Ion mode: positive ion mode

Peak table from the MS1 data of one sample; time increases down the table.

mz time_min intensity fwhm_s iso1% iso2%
194.122 9.68 3.4e1 5 - -
130.969 9.69 4.9e1 4 - -
139.991 9.72 3.0e1 5 - -
115.967 9.73 2.4e1 6 - -
143.965 9.73 1.8e1 5 - -
186.962 9.74 4.6e1 6 - -
143.962 9.74 1.7e1 6 - -
130.972 9.75 4.3e1 6 - -
154.997 9.75 2.4e1 14 - -
110.020 9.76 3.7e1 61 - -
112.960 9.78 2.1e1 12 - -
1179.155 9.79 2.7e1 3 170 -
1191.390 9.79 2.6e1 7 - -
947.345 9.79 2.4e1 3 - -
241.895 9.79 2.1e1 5 - -
953.305 9.80 3.4e1 5 - -
943.719 9.80 3.3e1 9 - -
1191.651 9.80 3.2e1 4 - -
1179.418 9.81 4.3e1 5 - -
953.518 9.81 3.0e1 6 - -
1179.920 9.81 2.9e1 4 - -
1191.900 9.82 2.8e1 3 - -
943.918 9.82 2.4e1 7 - -
130.969 9.83 4.8e1 11 - -
953.102 9.83 2.2e1 7 - -
953.124 9.86 2.0e1 11 - -
186.961 9.88 4.3e1 4 - -
139.990 9.88 3.2e1 17 - -
1179.397 9.88 2.6e1 5 - -
169.982 9.89 1.8e1 5 - -
241.887 9.89 2.1e1 6 - -
111.519 9.89 1.9e1 2 - -
141.963 9.91 9.0e1 40 - -
115.969 9.91 2.4e1 9 - -
143.963 9.95 1.9e1 8 - -
130.971 9.98 4.4e1 4 - -
186.958 9.99 3.8e1 3 - -
154.999 10.00 2.2e1 8 - -
241.885 10.00 1.9e1 6 - -
158.006 10.02 1.7e1 4 - -
